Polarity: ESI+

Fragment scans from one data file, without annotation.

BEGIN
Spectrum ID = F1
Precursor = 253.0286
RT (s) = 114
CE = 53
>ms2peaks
253.0287 : 100
122.9245 : 12
84.9112 : 5
211.0069 : 4
END

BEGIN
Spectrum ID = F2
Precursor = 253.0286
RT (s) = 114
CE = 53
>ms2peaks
253.0284 : 100
122.9246 : 7
211.0081 : 5
192.9953 : 2
84.9110 : 2
END

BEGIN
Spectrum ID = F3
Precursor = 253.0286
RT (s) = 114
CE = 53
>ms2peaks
253.0288 : 100
122.9244 : 5
192.9970 : 3
211.0063 : 3
84.9110 : 2
END

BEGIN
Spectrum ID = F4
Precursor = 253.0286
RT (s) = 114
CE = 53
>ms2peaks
253.0287 : 100
122.9243 : 8
211.0061 : 4
192.9963 : 3
END

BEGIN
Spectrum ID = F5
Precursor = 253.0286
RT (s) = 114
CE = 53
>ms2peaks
253.0289 : 100
122.9245 : 8
211.0078 : 4
END

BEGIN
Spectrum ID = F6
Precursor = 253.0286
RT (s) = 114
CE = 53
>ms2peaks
253.0289 : 100
122.9246 : 6
211.0087 : 4
192.9970 : 3
END

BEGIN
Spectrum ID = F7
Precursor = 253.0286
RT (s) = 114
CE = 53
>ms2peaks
253.0289 : 100
211.0068 : 5
122.9246 : 4
84.9111 : 3
192.9957 : 3
END

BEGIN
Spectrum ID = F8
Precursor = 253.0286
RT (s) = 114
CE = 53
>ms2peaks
253.0288 : 100
122.9244 : 6
211.0074 : 3
192.9964 : 2
END

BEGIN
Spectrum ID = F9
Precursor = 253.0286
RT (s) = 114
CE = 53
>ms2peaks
253.0288 : 100
122.9247 : 8
211.0068 : 3
84.9113 : 3
192.9958 : 2
END

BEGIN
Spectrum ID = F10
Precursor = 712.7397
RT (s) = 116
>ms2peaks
628.7793 : 100
544.8177 : 66
630.7777 : 55
712.7406 : 36
546.8158 : 29
632.7763 : 12
629.7822 : 10
545.8210 : 5
548.8141 : 5
631.7792 : 5
END

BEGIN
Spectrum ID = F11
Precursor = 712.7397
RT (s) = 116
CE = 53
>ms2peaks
208.9727 : 100
292.9339 : 37
376.8955 : 26
122.9245 : 15
290.8475 : 13
206.8862 : 10
460.8542 : 9
212.8524 : 7
378.9813 : 6
292.8480 : 6
251.0312 : 6
210.9707 : 6
246.9289 : 4
498.8156 : 4
208.8839 : 3
414.8518 : 2
222.9886 : 2
END

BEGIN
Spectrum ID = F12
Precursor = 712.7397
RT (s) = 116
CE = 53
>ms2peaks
208.9725 : 100
292.9338 : 36
376.8955 : 29
122.9244 : 13
290.8470 : 11
460.8550 : 10
206.8859 : 9
378.9820 : 6
212.8511 : 6
292.8471 : 6
246.9287 : 5
251.0301 : 4
210.9713 : 4
222.9887 : 4
498.8130 : 3
208.8845 : 3
330.8903 : 2
544.8185 : 2
414.8513 : 2
209.9754 : 2
460.7735 : 2
124.9229 : 2
END

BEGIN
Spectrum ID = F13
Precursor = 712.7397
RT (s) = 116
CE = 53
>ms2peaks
208.9725 : 100
292.9338 : 36
376.8951 : 30
122.9246 : 20
290.8473 : 17
206.8859 : 15
460.8556 : 11
292.8455 : 8
246.9290 : 5
208.8851 : 4
124.9227 : 3
330.8907 : 3
251.0320 : 3
544.8167 : 3
210.9713 : 3
498.8127 : 3
378.9830 : 3
414.8500 : 2
458.7719 : 2
END

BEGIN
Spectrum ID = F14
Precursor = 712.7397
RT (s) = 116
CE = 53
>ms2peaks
208.9726 : 100
292.9339 : 40
376.8954 : 30
122.9244 : 15
290.8475 : 15
206.8857 : 11
460.8575 : 10
246.9290 : 6
292.8469 : 6
378.9832 : 5
212.8453 : 4
208.8849 : 3
210.9714 : 3
498.8124 : 3
414.8512 : 3
330.8904 : 3
251.0316 : 2
460.7731 : 2
544.8184 : 2
124.9226 : 2
END

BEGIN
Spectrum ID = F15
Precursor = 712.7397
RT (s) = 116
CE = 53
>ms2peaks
208.9726 : 100
292.9338 : 42
122.9245 : 30
376.8952 : 29
290.8472 : 28
206.8858 : 24
292.8459 : 14
460.8566 : 13
208.8848 : 7
124.9225 : 5
246.9278 : 5
458.7707 : 4
460.7677 : 4
498.8137 : 4
544.8236 : 4
414.8502 : 3
378.9819 : 3
251.0309 : 2
210.9712 : 2
330.8899 : 2
END

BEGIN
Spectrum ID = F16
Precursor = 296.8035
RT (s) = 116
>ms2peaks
296.8035 : 100
214.8402 : 62
END

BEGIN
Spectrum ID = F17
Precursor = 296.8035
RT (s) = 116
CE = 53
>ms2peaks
212.8420 : 100
251.0307 : 7
104.1068 : 1
END

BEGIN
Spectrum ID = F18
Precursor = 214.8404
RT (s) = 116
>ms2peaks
212.8424 : 100
214.8402 : 22
END

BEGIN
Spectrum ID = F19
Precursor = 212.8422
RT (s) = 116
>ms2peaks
212.8424 : 100
END

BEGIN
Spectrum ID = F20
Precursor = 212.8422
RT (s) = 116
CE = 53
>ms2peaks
212.8420 : 100
196.0483 : 28
195.0636 : 5
END

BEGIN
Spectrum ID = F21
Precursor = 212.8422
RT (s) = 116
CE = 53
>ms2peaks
212.8423 : 100
196.0482 : 57
195.0642 : 11
END

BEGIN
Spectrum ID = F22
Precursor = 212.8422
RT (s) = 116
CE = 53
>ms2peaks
212.8419 : 100
196.0485 : 35
195.0630 : 6
END

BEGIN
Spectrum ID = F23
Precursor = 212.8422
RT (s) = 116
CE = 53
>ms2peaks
212.8422 : 100
196.0484 : 26
195.0638 : 5
END

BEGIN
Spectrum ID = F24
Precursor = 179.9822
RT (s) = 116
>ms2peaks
179.9822 : 100
END

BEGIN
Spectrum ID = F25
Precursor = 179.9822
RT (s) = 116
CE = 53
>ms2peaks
179.9825 : 100
84.0807 : 4
70.0652 : 4
END

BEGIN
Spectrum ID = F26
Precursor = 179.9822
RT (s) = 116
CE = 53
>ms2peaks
179.9825 : 100
84.0808 : 4
END

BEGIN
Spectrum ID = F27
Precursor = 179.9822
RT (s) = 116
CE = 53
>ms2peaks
179.9823 : 100
179.6293 : 4
179.9620 : 4
END

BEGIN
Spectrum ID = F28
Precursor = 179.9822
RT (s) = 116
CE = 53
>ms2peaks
179.9823 : 100
84.0807 : 10
70.0650 : 10
END

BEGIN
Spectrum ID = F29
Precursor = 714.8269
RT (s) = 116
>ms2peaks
292.9337 : 100
376.8951 : 48
714.8268 : 24
630.8657 : 21
294.9316 : 21
378.8932 : 13
421.0399 : 13
632.8639 : 8
293.9378 : 5
377.8982 : 3
631.8676 : 3
423.0379 : 2
380.8910 : 2
379.8967 : 1
END

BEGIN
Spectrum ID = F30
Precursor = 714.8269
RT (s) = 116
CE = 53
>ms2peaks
208.9727 : 100
378.9819 : 60
462.9417 : 11
292.9345 : 10
210.9713 : 8
251.0318 : 5
416.9379 : 4
376.8966 : 4
500.9000 : 4
222.9893 : 4
380.9821 : 3
392.9972 : 3
421.0403 : 3
END
